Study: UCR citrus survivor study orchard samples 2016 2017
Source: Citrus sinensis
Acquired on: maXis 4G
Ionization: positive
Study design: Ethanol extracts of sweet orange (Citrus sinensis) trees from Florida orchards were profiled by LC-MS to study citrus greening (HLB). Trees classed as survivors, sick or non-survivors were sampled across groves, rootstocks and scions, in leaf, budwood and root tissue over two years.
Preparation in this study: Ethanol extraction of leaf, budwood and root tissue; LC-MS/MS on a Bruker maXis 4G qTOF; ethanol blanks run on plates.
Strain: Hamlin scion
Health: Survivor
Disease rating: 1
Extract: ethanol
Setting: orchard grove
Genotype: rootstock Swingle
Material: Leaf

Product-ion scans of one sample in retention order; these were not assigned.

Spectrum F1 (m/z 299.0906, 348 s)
MZ, I
112.0828, 23
132.0957, 20
141.0659, 20
196.0882, 20
201.0487, 23
203.0462, 28
226.9256, 20
227.0563, 20
237.7430, 23
243.0681, 41
243.1028, 21
244.0728, 21
244.1896, 21
248.0484, 23
248.0935, 22
253.0409, 21
253.9706, 27
258.0818, 20
260.1136, 27
265.2602, 20
267.0617, 89
276.0630, 20
276.9399, 25
277.1127, 22
279.0742, 29
279.2242, 25
281.0815, 73
281.2747, 23
281.3027, 20
282.0809, 24
288.0806, 21
288.1091, 35
289.9263, 22
290.0656, 52
296.0843, 100
297.0876, 29

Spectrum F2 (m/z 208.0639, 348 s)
MZ, I
108.0414, 5
114.9701, 7
125.9851, 7
132.0191, 5
132.9897, 6
138.0161, 12
143.9953, 8
147.0202, 6
162.0111, 17
167.0127, 5
168.0537, 6
175.8331, 7
176.0401, 20
179.0608, 6
184.9678, 11
185.0486, 100
185.0992, 6
185.1634, 5
185.2120, 8
187.0357, 6
189.1298, 5
194.0543, 77
195.0305, 5
197.2093, 8
199.0574, 20
206.0636, 18
208.0648, 45

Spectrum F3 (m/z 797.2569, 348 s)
MZ, I
281.0802, 100
282.0826, 16
283.0823, 4
299.0893, 33
300.0939, 5
536.1693, 2
539.1680, 32
540.1718, 8

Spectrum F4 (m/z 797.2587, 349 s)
MZ, I
201.0108, 3
207.0815, 2
259.1115, 8
281.0796, 100
282.0800, 6
299.0909, 26
300.0855, 3
338.1949, 3
359.1683, 2
404.0903, 4
443.9392, 3
483.1538, 4
511.3373, 4
519.1584, 3
530.7557, 3
532.0169, 2
537.7823, 2
539.1706, 25
540.1772, 5
543.2039, 3
544.7715, 3
572.8360, 4
573.8893, 3
577.1266, 3
580.6823, 3
608.0135, 3
609.5336, 2
622.8432, 3
626.4359, 2
634.0470, 3
649.2131, 2
673.0159, 4
676.6852, 3
738.5699, 3
747.0686, 3
749.1512, 3

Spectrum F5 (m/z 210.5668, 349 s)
MZ, I
91.0550, 4
102.9755, 5
123.0838, 4
125.9863, 8
134.0088, 5
138.1841, 5
142.9854, 9
144.0034, 5
147.9842, 5
160.0307, 4
168.0319, 7
172.0154, 6
173.9723, 5
180.0789, 4
181.0764, 6
182.0985, 5
184.1195, 5
184.8709, 5
185.0473, 65
186.9310, 4
194.0175, 5
194.0535, 100
194.9079, 5
195.0519, 6
195.1062, 4
196.1152, 9
196.9690, 6
197.0484, 9
199.0611, 20
200.0588, 7
208.0650, 62
208.1230, 5
208.1535, 4
209.0594, 9

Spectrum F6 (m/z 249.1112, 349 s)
MZ, I
111.0451, 9
128.0547, 6
161.0125, 6
164.0288, 6
182.0485, 6
182.0960, 7
188.9718, 4
190.9594, 5
191.0587, 4
195.0563, 8
200.0598, 5
213.0216, 8
219.0384, 5
221.9244, 6
224.9594, 4
227.9905, 11
230.0844, 3
232.1161, 6
239.0324, 6
242.0328, 6
243.0493, 7
249.1076, 100

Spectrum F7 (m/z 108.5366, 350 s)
MZ, I
87.0050, 100
90.8836, 48
95.0119, 50

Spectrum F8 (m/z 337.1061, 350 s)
MZ, I
179.0769, 8
182.9048, 8
195.0114, 6
204.0639, 10
205.8594, 10
241.0022, 5
243.9200, 6
247.0797, 8
248.9613, 6
259.9112, 6
264.0676, 7
266.8412, 5
271.9273, 8
274.8752, 6
275.9237, 6
278.8877, 5
282.0828, 11
284.0652, 7
289.9334, 6
296.0093, 10
303.2433, 7
305.0971, 16
307.0823, 12
308.0839, 5
310.8688, 5
312.9341, 9
313.9092, 8
316.9113, 6
321.0751, 7
324.0877, 6
324.1203, 9
327.8866, 6
330.9058, 8
335.1388, 6
335.2069, 8
337.1029, 100

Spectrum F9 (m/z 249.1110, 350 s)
MZ, I
121.0232, 5
146.0811, 6
166.9551, 11
172.9544, 6
177.9108, 9
189.0106, 6
190.0531, 7
190.8983, 5
200.0852, 10
212.0347, 4
225.9979, 6
232.9258, 6
233.0433, 6
239.0598, 8
245.0030, 7
245.9678, 10
249.1080, 100

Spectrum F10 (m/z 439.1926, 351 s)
MZ, I
99.9881, 2
149.0170, 2
156.0363, 2
186.0910, 2
219.1917, 2
231.1011, 1
237.0660, 2
254.0833, 2
258.1047, 1
260.1012, 2
277.1316, 3
283.0828, 2
284.1187, 1
309.3253, 2
320.9472, 2
343.8421, 1
344.1172, 2
346.1395, 3
350.9779, 2
356.4195, 2
358.1624, 3
358.6708, 6
360.6759, 2
367.8719, 2
371.8491, 2
377.9795, 2
386.8638, 2
396.8616, 2
396.8922, 2
401.1594, 2
407.0718, 2
412.0679, 2
424.2203, 2
425.7080, 2
437.0622, 2
439.1954, 100

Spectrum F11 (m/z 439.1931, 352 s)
MZ, I
149.0191, 2
156.0500, 3
157.0398, 3
228.0546, 2
228.1213, 2
229.0110, 2
236.9927, 2
255.0392, 2
264.0531, 2
273.0330, 2
273.0675, 3
275.8011, 2
295.3319, 2
318.1922, 4
329.8402, 2
339.8975, 2
340.3928, 2
349.1633, 4
349.9092, 2
351.0488, 2
358.1593, 8
358.6727, 3
359.1630, 3
361.1441, 2
364.1737, 2
368.8691, 2
375.8761, 2
378.6502, 2
387.8511, 2
396.8522, 2
396.8774, 3
396.9421, 2
396.9823, 2
411.9995, 2
425.0626, 2
439.1927, 100

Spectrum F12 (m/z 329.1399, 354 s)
MZ, I
85.0661, 8
98.9859, 3
112.1069, 2
128.0627, 4
141.0689, 2
143.0813, 3
156.0892, 2
158.0421, 2
163.1133, 2
171.0791, 6
175.0399, 32
176.0458, 3
199.0776, 7
203.0339, 5
214.0711, 2
217.0857, 11
227.0714, 53
228.0788, 6
229.0810, 3
233.8976, 2
238.1238, 2
239.0629, 3
245.0817, 100
246.0822, 11
247.0854, 5
259.0919, 3
263.0995, 2
269.9168, 2
285.1119, 2
286.9365, 2
297.1170, 4
310.1732, 3
310.9865, 3
316.0917, 2
327.1573, 9
329.1413, 59

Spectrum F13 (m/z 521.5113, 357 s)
MZ, I
95.0054, 13
153.9798, 12
176.1495, 10
221.0186, 16
246.9229, 11
250.9064, 10
263.1249, 12
265.0637, 10
274.0724, 17
292.2347, 12
294.8425, 22
331.9964, 11
332.7642, 12
341.9423, 14
356.3315, 15
369.4072, 18
371.0813, 11
395.8171, 14
399.3618, 12
399.9758, 12
400.3613, 12
404.4871, 10
411.9597, 14
427.6789, 15
443.8774, 11
451.4825, 19
455.0373, 20
462.8633, 16
479.1805, 12
481.1102, 12
498.5015, 65
498.6839, 18
498.9966, 12
507.5062, 100
507.7286, 12
508.4951, 14

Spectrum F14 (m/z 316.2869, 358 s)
MZ, I
83.0838, 11
95.0905, 12
96.0834, 13
105.0292, 11
113.0747, 12
128.0936, 9
133.1106, 13
137.0611, 9
149.0570, 100
150.0629, 22
187.0279, 10
198.9919, 9
203.9145, 9
215.0595, 12
220.9148, 9
232.9349, 15
248.9418, 11
252.9683, 11
257.0030, 10
257.1488, 17
268.2585, 11
272.0951, 10
272.2165, 14
275.0124, 10
278.9395, 12
280.2677, 22
284.0551, 21
286.0732, 48
292.0161, 10
292.9562, 14
297.0037, 14
297.3549, 13
298.2828, 27
302.0408, 11
304.8985, 9
316.2906, 94

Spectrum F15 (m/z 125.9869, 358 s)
MZ, I
81.0712, 6
84.9609, 100
88.0221, 7
92.9939, 6
102.9703, 7
104.0102, 7
109.0412, 8
112.0278, 6
116.0376, 12
117.0414, 6
118.0097, 8
120.0012, 8
120.9774, 10

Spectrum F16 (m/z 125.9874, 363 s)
MZ, I
84.9608, 100
102.9704, 30
116.0349, 7

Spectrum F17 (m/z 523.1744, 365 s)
MZ, I
260.1022, 2
265.0849, 100
266.0880, 14
281.0815, 26
282.0789, 2
299.0899, 5
399.1187, 3
400.1293, 2

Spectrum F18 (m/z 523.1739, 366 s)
MZ, I
259.0979, 8
260.0988, 3
261.1000, 7
262.1062, 4
265.0848, 100
266.0869, 14
267.0899, 4
275.1125, 2
281.0792, 27
282.0831, 4
283.0955, 3
296.0841, 3
299.0917, 8
300.0931, 3
321.0362, 2
333.0654, 5
401.1157, 2
410.1194, 3
416.1225, 3
507.4954, 4
521.6445, 2

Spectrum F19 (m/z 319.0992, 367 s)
MZ, I
117.0693, 3
176.0422, 6
185.0621, 3
189.0559, 3
205.0498, 7
217.0547, 7
217.0863, 6
226.0668, 3
229.0528, 5
231.0692, 4
241.0874, 5
243.0701, 8
249.0429, 4
257.0300, 3
259.0984, 36
260.0972, 10
261.1015, 3
267.0595, 3
272.0562, 4
278.0361, 4
278.0726, 18
281.0791, 38
287.0763, 44
288.0843, 5
296.0835, 89
296.2534, 3
297.0882, 7
298.0705, 5
299.0860, 12
305.0876, 100
306.0849, 7
308.0875, 7
311.0464, 3
315.0628, 7
316.0534, 3
317.1102, 4

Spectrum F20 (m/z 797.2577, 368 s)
MZ, I
281.0797, 100
282.0833, 15
299.0905, 30
300.0945, 4
536.1608, 6
536.6633, 4
537.1672, 3
539.1688, 43
540.1735, 16
541.1786, 3

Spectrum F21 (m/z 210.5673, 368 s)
MZ, I
134.1624, 3
143.9949, 3
145.0229, 3
147.0225, 8
148.0471, 3
149.0256, 3
154.0051, 3
154.0324, 3
157.0557, 4
158.0349, 6
164.1373, 4
167.0361, 24
174.0313, 4
175.9228, 5
176.0109, 4
176.0420, 100
176.1663, 4
176.2175, 7
178.0385, 4
184.1244, 4
185.0466, 75
186.0461, 3
186.2006, 3
188.0514, 7
192.9959, 4
194.0543, 26
197.0577, 29
198.0756, 4
199.0614, 18
199.1768, 4
200.0484, 5
206.0591, 10
208.0631, 31

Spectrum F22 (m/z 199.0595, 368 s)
MZ, I
74.9316, 7
83.0844, 7
90.9489, 7
97.0101, 6
102.9717, 6
129.0090, 8
131.0832, 6
135.0181, 7
148.0295, 9
149.0275, 8
156.0277, 8
158.9653, 6
167.0343, 9
167.0556, 10
167.9500, 7
171.0868, 6
172.0424, 6
172.0872, 6
174.9467, 8
174.9719, 96
175.9707, 22
176.0101, 12
176.0457, 100
176.9826, 8
185.0477, 47
188.0519, 8
192.9544, 12
192.9848, 12
193.9609, 6
194.0549, 18
194.9923, 14
196.0171, 8
197.0523, 6
199.0557, 27

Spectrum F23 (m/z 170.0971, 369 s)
MZ, I
106.9900, 8
143.9739, 4
145.9889, 9
148.0200, 31
153.0218, 5
158.0482, 8
165.0708, 5
165.8575, 7
166.9804, 9
167.1254, 9
170.0978, 100

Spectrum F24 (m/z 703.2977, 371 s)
MZ, I
241.0929, 2
309.0572, 2
447.8220, 2
457.1599, 2
485.1848, 4
487.1646, 2
488.1811, 2
497.1863, 3
498.1877, 2
500.1643, 2
513.1640, 2
522.7624, 2
529.1614, 3
531.8122, 2
541.9368, 3
542.2007, 4
573.1999, 3
575.4367, 2
581.0591, 3
595.7213, 3
606.6912, 2
630.2390, 4
631.2417, 7
631.2775, 3
632.2399, 3
654.7053, 2
657.2498, 4
658.2610, 3
659.2603, 3
662.9741, 2
674.1959, 3
674.2604, 4
686.2990, 2
689.6214, 2
700.3700, 4
703.2980, 100

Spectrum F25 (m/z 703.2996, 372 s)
MZ, I
337.1111, 1
438.8710, 1
445.1849, 2
471.1750, 1
483.1671, 2
486.3547, 1
496.1760, 2
497.1809, 4
498.1841, 1
515.1968, 3
538.2993, 2
541.1974, 2
555.2000, 1
556.1930, 2
557.2012, 3
574.2007, 2
575.1935, 2
608.4700, 1
615.9240, 1
629.2385, 2
630.2296, 3
631.2356, 3
632.2432, 2
633.2446, 2
657.1573, 1
657.2559, 6
658.2565, 6
659.2651, 5
674.2621, 2
685.2823, 4
686.2958, 1
687.2952, 1
699.3514, 7
700.3577, 23
701.3592, 5
703.2998, 100

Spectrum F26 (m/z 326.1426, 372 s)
MZ, I
111.8701, 13
124.1242, 10
129.0898, 9
132.9870, 8
158.9080, 6
168.0023, 10
169.0913, 6
201.0558, 7
203.0711, 11
222.1051, 7
225.0496, 6
233.2322, 9
234.0512, 8
234.9282, 10
237.1258, 7
239.0703, 21
241.0560, 10
243.0832, 7
243.8689, 9
246.0633, 7
254.0873, 16
255.0526, 14
259.0999, 11
270.0766, 100
271.0909, 13
272.0902, 7
274.9742, 8
279.0077, 12
286.8676, 7
288.9233, 12
289.1956, 8
290.0902, 11
297.0959, 9
307.0774, 7
313.0632, 6
315.3915, 11

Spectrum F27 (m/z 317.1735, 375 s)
MZ, I
84.9620, 11
149.0370, 4
149.0616, 14
158.9231, 3
189.0551, 3
219.0502, 5
223.1723, 5
232.9266, 2
234.8606, 5
239.9318, 2
240.9881, 3
242.9214, 3
243.0554, 6
251.9121, 3
254.0860, 3
254.8794, 3
257.1520, 4
271.0652, 4
280.9232, 4
284.0627, 6
286.0402, 3
286.0696, 10
292.9566, 3
297.2122, 3
299.9142, 4
301.9562, 8
303.9373, 3
306.0711, 5
306.8954, 4
315.0864, 4
315.1504, 4
317.1739, 100

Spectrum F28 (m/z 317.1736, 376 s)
MZ, I
95.0418, 4
115.0050, 4
139.9969, 6
149.0622, 48
163.1531, 4
203.0473, 2
211.9745, 3
224.1152, 5
237.1015, 5
239.0626, 4
243.0588, 5
252.9424, 2
256.0135, 5
259.0796, 5
260.1318, 4
276.9383, 3
280.2751, 3
282.9027, 4
283.9366, 4
285.8992, 4
286.0727, 7
288.9364, 6
289.1037, 3
292.9531, 4
314.3905, 5
315.0889, 4
317.1733, 100

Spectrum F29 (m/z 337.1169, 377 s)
MZ, I
89.0598, 4
103.0782, 6
125.0158, 52
127.0117, 12
147.0357, 4
148.9888, 4
154.9831, 5
171.0819, 3
178.0755, 4
179.0716, 4
191.1100, 5
195.0576, 4
207.0707, 4
229.0858, 4
250.9888, 5
252.9378, 4
262.0195, 6
263.1513, 4
268.3360, 5
269.9105, 11
270.8715, 4
273.9230, 4
281.9459, 5
286.1282, 5
294.9227, 7
303.0609, 4
303.9389, 5
313.0658, 5
313.0976, 5
313.9130, 5
314.1284, 6
315.1040, 8
326.9185, 4
328.9214, 4
335.0595, 6
337.1201, 100

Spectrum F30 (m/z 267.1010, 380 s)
MZ, I
121.1037, 5
134.0410, 4
191.0466, 6
212.9939, 7
221.0424, 4
221.0784, 3
224.9702, 5
233.9342, 6
234.0482, 6
234.9480, 6
237.0597, 5
267.1021, 100
